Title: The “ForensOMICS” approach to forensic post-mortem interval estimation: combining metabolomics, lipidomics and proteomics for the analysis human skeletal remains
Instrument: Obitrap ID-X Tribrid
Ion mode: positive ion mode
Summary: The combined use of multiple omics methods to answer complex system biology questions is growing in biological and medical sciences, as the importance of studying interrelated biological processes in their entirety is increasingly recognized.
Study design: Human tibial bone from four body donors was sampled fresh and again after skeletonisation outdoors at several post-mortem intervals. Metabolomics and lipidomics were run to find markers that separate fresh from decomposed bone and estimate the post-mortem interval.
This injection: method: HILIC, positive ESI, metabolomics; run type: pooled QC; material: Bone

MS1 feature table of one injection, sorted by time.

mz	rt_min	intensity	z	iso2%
784.4896	0.79	5.4e4	-	-
788.4788	0.79	5.3e4	-	-
700.4259	0.79	5.2e4	-	-
523.6694	0.83	1.1e5	-	-
820.0114	0.83	9.9e4	-	-
173.4610	0.87	1.6e5	-	-
173.4588	0.91	1.3e5	-	-
651.1199	0.91	7.6e4	-	-
471.7955	0.92	2.8e5	-	-
492.8161	0.92	9.1e4	-	-
489.8065	0.92	7.5e4	-	-
173.4588	0.98	2.5e5	-	-
644.9592	0.98	5.4e4	-	-
578.7464	0.98	5.1e4	-	-
554.3928	1.01	9.8e4	-	-
328.2324	1.22	7.2e4	-	-
305.3029	1.22	6.0e4	-	-
372.2593	1.22	5.6e4	-	-
173.4611	1.23	1.8e5	-	-
145.0969	1.24	3.8e5	-	-
453.7849	1.27	1.9e5	-	-
492.8162	1.27	1.7e5	-	-
512.8216	1.27	1.2e5	1	-
469.7996	1.27	1.1e5	-	-
489.8068	1.27	1.1e5	-	-
521.7722	1.27	1.0e5	-	-
519.0417	1.27	9.5e4	3	-
901.6244	1.27	9.4e4	-	-
651.7892	1.27	6.1e4	-	-
753.9723	1.41	1.4e5	-	-
217.1047	1.41	9.7e4	-	-
305.1566	1.41	9.1e4	-	-
866.0966	1.41	6.6e4	-	-
553.3545	1.41	6.0e4	-	-
754.4739	1.41	6.0e4	-	-
600.3824	1.41	5.1e4	-	-
173.4613	1.42	1.4e5	-	-
637.1140	1.49	7.7e4	-	-
668.0737	1.52	2.4e5	1	16
543.3398	1.52	6.5e4	-	-
505.0904	1.52	6.4e4	-	-
888.1107	1.52	6.2e4	-	-
512.8219	1.56	9.3e4	-	-
453.7850	1.56	8.7e4	-	-
489.8063	1.56	7.6e4	-	-
491.2917	1.58	1.2e5	-	-
607.4288	1.60	1.5e5	-	-
983.2713	1.60	1.5e5	1	-
583.0748	1.60	9.5e4	-	-
790.6539	1.60	8.9e4	-	-
764.5357	1.60	8.1e4	-	-
710.3814	1.60	6.7e4	-	-
768.6662	1.60	6.6e4	-	-
928.7586	1.60	6.1e4	2	-
132.7596	1.60	5.7e4	-	-
539.7178	1.60	5.6e4	-	-
132.7569	1.60	5.1e4	-	-
904.7579	1.61	2.6e5	-	-
833.2399	1.61	2.4e5	-	-
906.2569	1.61	2.0e5	1	93
792.6698	1.61	1.9e5	-	-
930.7740	1.61	1.6e5	1	-
862.7467	1.61	1.2e5	-	-
886.7462	1.61	6.5e4	-	-
792.6041	1.62	4.2e5	1	21
980.2767	1.62	2.6e5	1	93
834.2373	1.62	2.4e5	1	-
889.7668	1.62	1.8e5	-	-
766.6534	1.62	1.6e5	-	-
750.5207	1.62	1.2e5	1	-
694.4940	1.62	1.0e5	-	-
149.2132	1.62	9.9e4	-	-
483.8777	1.62	8.2e4	-	-
149.2170	1.62	8.1e4	-	-
765.6414	1.62	7.1e4	-	-
832.2393	1.63	2.8e5	-	-
644.4909	1.63	2.7e5	-	-
709.3793	1.63	1.5e5	-	-
880.7535	1.63	1.0e5	-	-
740.6365	1.63	9.5e4	-	-
808.6646	1.63	8.2e4	-	-
688.1991	1.63	7.6e4	-	-
170.1225	1.63	7.4e4	-	-
711.3777	1.63	7.0e4	-	-
973.7747	1.63	6.2e4	-	-
607.3904	1.65	1.8e5	-	-
932.7889	1.66	3.5e5	1	-
736.5420	1.66	3.0e5	-	-
705.2114	1.66	2.6e5	-	-
550.4673	1.66	1.7e5	-	-
623.3849	1.66	1.5e5	-	-
721.4308	1.66	1.1e5	-	-
223.0633	1.67	4.2e5	-	-
672.5019	1.67	3.2e5	-	-
638.5203	1.67	3.1e5	-	-
537.1474	1.67	2.8e5	-	-
445.1198	1.67	2.8e5	-	-
518.3680	1.67	2.4e5	-	-
580.4772	1.67	2.3e5	-	-
668.5322	1.67	1.9e5	-	-
566.4612	1.67	1.9e5	-	-
536.4877	1.67	1.8e5	-	-
464.3954	1.67	1.4e5	-	-
463.1305	1.67	4.2e5	-	-
906.7728	1.67	4.0e5	-	-
682.5456	1.67	3.8e5	1	-
892.7919	1.67	3.5e5	1	-
587.4449	1.67	3.5e5	-	-
654.5153	1.67	3.4e5	-	-
522.4722	1.67	3.3e5	1	-
726.6089	1.67	3.2e5	-	-
888.7630	1.67	3.2e5	-	-
389.3628	1.67	3.1e5	-	-
914.7788	1.67	3.1e5	1	-
473.3178	1.67	3.1e5	-	-
818.7216	1.67	3.0e5	-	-
858.6874	1.67	2.7e5	-	-
682.5814	1.67	2.5e5	1	-
478.4461	1.67	2.2e5	-	-
922.7810	1.67	2.2e5	-	-
297.0819	1.67	2.1e5	-	-
580.5136	1.67	2.0e5	-	-
355.0696	1.67	1.9e5	-	-
369.3517	1.67	1.8e5	-	-
860.7690	1.67	1.6e5	-	-
687.9328	1.67	1.5e5	-	-
879.7431	1.67	1.3e5	-	-
896.7665	1.68	4.3e5	1	-
742.5661	1.68	4.2e5	1	-
543.4223	1.68	4.0e5	-	-
726.5716	1.68	3.9e5	1	-
526.3939	1.68	3.9e5	2	-
822.7512	1.68	3.9e5	-	-
698.5405	1.68	3.6e5	-	-
924.7966	1.68	3.4e5	1	-
559.4705	1.68	3.4e5	-	-
814.6611	1.68	3.3e5	-	-
770.6347	1.68	3.2e5	1	-
844.7373	1.68	3.1e5	1	-
561.4866	1.68	2.7e5	-	-
888.6959	1.68	2.6e5	1	-
716.5273	1.68	2.4e5	-	-
695.5462	1.68	2.2e5	-	-
595.1364	1.68	2.2e5	-	-
478.4109	1.68	1.8e5	-	-
932.7231	1.68	1.8e5	-	-
855.2077	1.68	1.4e5	-	-
469.3874	1.69	3.8e5	-	-
786.5917	1.69	3.8e5	1	-
918.6705	1.69	3.5e5	1	-
544.4223	1.69	2.8e5	-	-
590.4476	1.69	2.1e5	-	-
648.6287	1.69	2.0e5	-	-
635.4777	1.69	1.9e5	-	-
857.5966	1.69	1.8e5	2	-
526.4577	1.69	1.7e5	-	-
520.5084	1.69	1.6e5	-	-
753.4707	1.69	1.5e5	-	-
378.3580	1.70	4.1e5	-	-
758.5973	1.70	3.7e5	-	-
619.4880	1.70	3.4e5	-	-
444.3792	1.70	3.1e5	-	-
534.3914	1.70	2.9e5	-	-
693.4543	1.70	2.9e5	-	-
369.1250	1.70	2.5e5	-	-
551.4673	1.70	2.4e5	-	-
634.4720	1.70	2.4e5	-	-
521.1172	1.70	2.2e5	-	-
780.1904	1.70	2.1e5	-	-
317.2680	1.70	2.1e5	-	-
312.3255	1.70	2.0e5	-	-
149.0230	1.70	2.0e5	-	-
523.4367	1.70	1.9e5	-	-
665.4208	1.70	1.8e5	-	-
406.3891	1.70	1.8e5	-	-
599.4662	1.70	1.7e5	-	-
349.1828	1.70	1.6e5	-	-
802.6217	1.70	1.6e5	-	-
118.0859	1.70	1.6e5	-	-
606.4713	1.70	1.3e5	-	-
700.4981	1.70	1.2e5	-	-
614.9479	1.71	4.1e5	-	-
397.3292	1.71	3.3e5	-	-
633.4668	1.71	3.1e5	-	-
209.1532	1.71	3.1e5	-	-
427.3392	1.71	3.0e5	-	-
471.3659	1.71	2.7e5	-	-
463.3989	1.71	2.2e5	-	-
173.1322	1.71	2.1e5	-	-
963.6999	1.71	1.7e5	-	-
515.3916	1.71	1.5e5	-	-
691.4653	1.71	1.4e5	-	-
636.4591	1.72	4.2e5	2	-
595.4920	1.72	4.1e5	-	-
211.1090	1.72	4.0e5	-	-
514.4142	1.72	3.9e5	-	-
592.4926	1.72	3.9e5	-	-
364.3418	1.72	3.9e5	-	-
391.3420	1.72	3.8e5	-	-
627.5007	1.72	3.4e5	-	-
440.2674	1.72	2.7e5	-	-
413.3239	1.72	2.4e5	-	-
574.4540	1.72	2.3e5	-	-
531.3503	1.72	2.2e5	-	-
686.4809	1.72	2.1e5	-	-
310.3099	1.72	2.1e5	-	-
505.4575	1.72	2.0e5	-	-
191.1426	1.72	2.0e5	-	-
530.4088	1.72	1.8e5	-	-
167.0788	1.72	1.7e5	-	-
823.7561	1.72	1.4e5	-	-
409.3709	1.72	1.2e5	-	-
471.7952	1.73	4.1e5	-	-
631.4533	1.73	3.8e5	-	-
578.4163	1.73	3.2e5	-	-
340.2843	1.73	2.0e5	-	-
453.7852	1.73	1.9e5	-	-
189.1118	1.73	1.7e5	-	-
707.1719	1.73	1.6e5	-	-
155.0465	1.73	1.5e5	-	-
622.4426	1.74	3.7e5	2	-
556.4042	1.74	2.6e5	2	-
512.3782	1.74	2.4e5	-	-
408.3321	1.74	1.9e5	-	-
632.1527	1.74	1.9e5	-	-
323.2112	1.74	1.5e5	-	-
594.4784	1.74	1.3e5	-	-
492.8162	1.74	1.3e5	-	-
198.1849	1.74	1.3e5	-	-
702.4993	1.75	4.2e5	2	-
336.3104	1.75	3.8e5	-	-
600.4303	1.75	3.7e5	2	-
601.4644	1.75	3.7e5	-	-
337.2004	1.75	3.6e5	-	-
644.4571	1.75	3.4e5	2	-
680.9872	1.75	3.4e5	-	-
355.2823	1.75	3.3e5	-	-
151.0962	1.75	3.0e5	-	-
776.4725	1.75	3.0e5	-	-
598.4882	1.75	3.0e5	-	-
321.2414	1.75	2.7e5	-	-
133.1009	1.75	2.6e5	-	-
608.4874	1.75	2.6e5	-	-
557.4568	1.75	2.4e5	-	-
674.4836	1.75	2.3e5	-	-
629.4378	1.75	2.3e5	-	-
457.3504	1.75	2.1e5	-	-
368.3163	1.75	2.0e5	-	-
486.3831	1.75	2.0e5	-	-
323.2575	1.75	1.8e5	-	-
305.2470	1.75	1.8e5	-	-
354.2844	1.75	1.7e5	-	-
505.0859	1.75	1.3e5	-	-
487.3603	1.76	3.7e5	-	-
820.4992	1.76	3.0e5	1	-
658.5367	1.76	2.7e5	-	-
725.0133	1.76	2.5e5	-	-
333.2035	1.76	2.4e5	-	-
584.4354	1.76	2.4e5	-	-
628.3832	1.76	2.3e5	-	-
555.4398	1.76	2.2e5	-	-
732.4468	1.76	2.2e5	-	-
746.5259	1.76	2.2e5	-	-
496.3841	1.76	2.1e5	-	-
179.1427	1.76	2.1e5	-	-
540.4100	1.76	2.1e5	-	-
864.5240	1.76	1.9e5	-	-
611.4858	1.76	1.6e5	-	-
171.1013	1.76	1.5e5	-	-
769.0404	1.76	1.5e5	-	-
540.3891	1.76	1.1e5	-	-
328.3205	1.77	4.3e5	-	-
305.2682	1.77	3.0e5	-	-
578.9189	1.77	3.0e5	-	-
303.2313	1.77	2.9e5	-	-
592.4635	1.77	2.9e5	-	-
421.3522	1.77	2.8e5	-	-
452.3580	1.77	2.7e5	-	-
370.2955	1.77	2.7e5	-	-
584.3576	1.77	2.6e5	-	-
307.2474	1.77	2.6e5	-	-
414.3215	1.77	2.5e5	-	-
688.4828	1.77	2.5e5	2	-
605.4401	1.77	2.4e5	-	-
203.0911	1.77	2.4e5	-	-
732.5097	1.77	2.3e5	-	-
500.3577	1.77	2.1e5	-	-
437.3258	1.77	1.9e5	-	-
344.2429	1.77	1.8e5	-	-
654.4531	1.77	1.8e5	-	-
362.2691	1.77	1.8e5	-	-
547.4355	1.77	1.8e5	-	-
157.0492	1.77	1.7e5	-	-
514.3732	1.77	1.7e5	-	-
610.4753	1.77	1.6e5	-	-
468.3690	1.77	1.5e5	-	-
458.3469	1.77	1.3e5	-	-
277.1278	1.80	1.7e5	-	-
908.5508	1.80	1.5e5	1	-
628.4627	1.81	3.5e5	-	-
609.4713	1.81	3.5e5	-	-
291.2525	1.81	3.3e5	-	-
442.3163	1.81	3.3e5	-	-
354.3001	1.81	3.2e5	-	-
342.3002	1.81	3.1e5	-	-
312.2530	1.81	3.0e5	-	-
656.4735	1.81	2.8e5	-	-
768.5375	1.81	2.2e5	-	-
398.2902	1.81	2.0e5	-	-
546.3996	1.81	1.8e5	-	-
288.2165	1.81	1.8e5	-	-
790.5501	1.81	1.8e5	2	-
151.1115	1.81	1.6e5	-	-
192.1380	1.81	1.5e5	-	-
267.1950	1.81	1.5e5	-	-
298.2737	1.81	1.5e5	-	-
291.2159	1.81	1.4e5	-	-
329.2476	1.81	1.3e5	-	-
538.3733	1.81	1.2e5	-	-
584.4723	1.82	3.9e5	-	-
672.5253	1.82	3.5e5	1	-
310.2373	1.82	3.5e5	-	-
628.4993	1.82	3.3e5	-	-
380.3163	1.82	3.3e5	-	-
716.5516	1.82	3.2e5	-	-
502.3736	1.82	3.0e5	-	-
310.2736	1.82	2.9e5	-	-
488.3583	1.82	2.8e5	-	-
532.3842	1.82	2.7e5	-	-
356.2795	1.82	2.3e5	-	-
326.2685	1.82	2.2e5	-	-
306.2059	1.82	2.1e5	-	-
952.5773	1.82	2.0e5	-	-
428.3007	1.82	2.0e5	-	-
394.3314	1.82	1.9e5	-	-
294.2144	1.82	1.9e5	-	-
284.1886	1.82	1.8e5	-	-
366.3006	1.82	1.7e5	-	-
213.1482	1.82	1.6e5	-	-
100.5228	1.82	1.5e5	-	-
672.4906	1.82	1.5e5	-	-
100.5209	1.82	1.4e5	-	-
105.4148	1.82	1.4e5	-	-
314.2684	1.82	1.4e5	-	-
383.2685	1.82	1.4e5	-	-
155.1064	1.82	1.3e5	-	-
451.3420	1.82	1.3e5	-	-
105.4127	1.82	1.3e5	-	-
211.1326	1.82	1.2e5	-	-
536.1641	1.82	1.1e5	-	-
292.2269	1.82	9.6e4	-	-
149.1322	1.82	8.8e4	-	-
688.5199	1.83	4.3e5	1	-
358.2411	1.83	3.4e5	-	-
358.2953	1.83	3.3e5	-	-
634.4521	1.83	2.9e5	-	-
453.4163	1.83	2.5e5	-	-
293.1956	1.83	2.4e5	-	-
996.6043	1.83	2.3e5	-	-
590.4256	1.83	1.8e5	-	-
524.3215	1.83	1.7e5	-	-
345.2433	1.83	1.7e5	-	-
346.2586	1.83	1.6e5	-	-
470.3835	1.83	1.6e5	-	-
363.2529	1.83	1.6e5	-	-
733.5162	1.83	1.6e5	-	-
716.5163	1.83	1.4e5	-	-
300.2527	1.83	1.4e5	-	-
604.4570	1.83	1.3e5	-	-
678.4775	1.83	1.2e5	-	-
428.3364	1.83	1.0e5	-	-
185.1169	1.83	9.8e4	-	-
483.3335	1.83	9.5e4	-	-
296.2579	1.83	8.9e4	-	-
256.2267	1.83	7.9e4	-	-
474.8632	1.83	4.0e5	1	-
467.3364	1.83	1.4e5	-	-
126.0547	1.84	2.7e5	-	-
541.4034	1.85	3.8e5	-	-
269.2107	1.85	1.9e5	-	-
416.2676	1.85	1.7e5	-	-
324.2529	1.85	1.6e5	-	-
430.3313	1.85	1.6e5	-	-
747.5649	1.85	1.2e5	-	-
463.3420	1.85	9.2e4	-	-
460.8477	1.86	4.1e5	2	-
475.3649	1.86	3.3e5	-	-
519.3906	1.86	3.1e5	-	-
551.4215	1.86	3.0e5	-	-
449.3263	1.86	2.3e5	-	-
286.2373	1.86	1.7e5	-	-
568.3476	1.86	1.6e5	-	-
452.3215	1.86	1.3e5	-	-
307.1897	1.86	1.2e5	-	-
282.2059	1.86	1.1e5	-	-
114.0660	1.86	1.1e5	-	-
217.1618	1.86	9.8e4	-	-
101.0595	1.86	5.3e4	-	-
617.3837	1.87	1.8e5	-	-
500.3788	1.87	1.6e5	-	-
